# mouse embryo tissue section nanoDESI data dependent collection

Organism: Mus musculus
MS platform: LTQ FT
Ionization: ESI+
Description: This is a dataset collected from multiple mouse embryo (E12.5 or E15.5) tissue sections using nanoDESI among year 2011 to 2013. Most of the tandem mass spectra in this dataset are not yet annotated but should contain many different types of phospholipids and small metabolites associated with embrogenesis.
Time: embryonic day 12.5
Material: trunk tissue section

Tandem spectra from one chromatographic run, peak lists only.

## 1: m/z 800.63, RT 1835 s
616.489 80
739.306 70
740.404 999
741.433 656
742.450 146

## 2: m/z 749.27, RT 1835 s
463.338 487
464.435 462
465.282 191
466.557 223
558.063 234
601.048 328
602.852 245
621.825 204
624.605 539
625.645 773
663.978 200
680.196 475
681.051 542
681.945 334
688.440 211
689.334 274
690.145 214
703.188 188
705.009 300
705.621 999
730.010 207
730.787 304

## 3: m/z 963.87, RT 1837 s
319.012 999
320.974 76
679.177 83
780.595 71
782.476 132
799.535 82
800.539 74
826.514 153
828.581 103
836.538 79
850.526 86
851.445 70
875.477 108
877.534 81
878.374 77
888.515 75
894.415 411
895.471 194
896.450 204
903.514 73
904.560 144
906.663 93

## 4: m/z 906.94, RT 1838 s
287.050 93
622.343 92
758.534 164
770.614 87
779.709 93
780.445 85
794.582 105
818.684 496
819.572 999
820.543 612
822.495 98
829.541 87
831.643 113
832.602 271
833.578 83
837.689 535
838.583 534
839.620 88
846.510 255
847.552 425
848.494 393
849.477 109

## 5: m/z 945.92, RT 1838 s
303.076 872
781.852 130
782.594 824
797.573 265
798.493 999
799.480 120
808.486 290
828.581 188
832.578 577
833.561 352
857.456 180
859.535 271
860.458 202
870.578 174
872.598 141
876.414 659
877.416 220
878.438 325
885.500 207
886.545 213
887.582 113
898.439 174

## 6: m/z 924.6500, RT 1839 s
303.096 115
756.601 490
778.445 175
782.617 251
783.609 141
796.305 110
797.471 89
798.501 224
810.642 236
811.636 285
812.597 425
813.496 120
835.411 95
836.523 693
837.539 792
838.521 333
855.733 346
856.583 999
857.514 236
863.511 89
865.487 294
866.530 143

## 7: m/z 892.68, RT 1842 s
610.275 41
635.488 41
708.527 85
728.480 165
744.384 210
779.728 53
780.550 131
803.527 80
804.499 513
805.500 471
817.355 64
823.661 150
824.605 67
831.565 156
832.564 460
833.560 999
834.471 92
873.497 58
874.532 50

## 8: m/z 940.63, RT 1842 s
756.584 228
772.501 283
782.583 239
794.636 235
798.394 370
811.753 185
812.630 313
813.515 188
826.534 224
827.554 231
828.551 469
851.832 198
852.633 300
853.624 291
856.577 200
871.736 460
872.559 999
873.676 183
879.734 170
880.768 176
881.653 207
894.575 244

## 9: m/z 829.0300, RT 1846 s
524.369 113
544.281 361
545.299 124
546.405 55
645.578 191
646.519 85
741.593 69
767.670 134
768.564 741
769.469 999
770.439 348
785.553 137
786.575 54

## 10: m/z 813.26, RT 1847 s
349.261 60
443.346 72
463.307 305
464.222 40
485.238 71
506.294 54
508.370 141
528.347 537
529.370 99
556.358 82
627.769 44
628.562 175
751.696 134
752.518 999
753.497 145
768.531 78
769.516 409
770.540 60

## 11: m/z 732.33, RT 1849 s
453.337 106
463.278 170
491.490 129
547.512 58
548.432 116
549.485 66
607.467 173
608.544 47
633.599 265
634.586 107
671.608 396
672.568 999
673.471 350
688.558 87
689.740 46
700.304 79

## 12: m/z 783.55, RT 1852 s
599.527 261
600.550 107
723.465 999
724.450 327
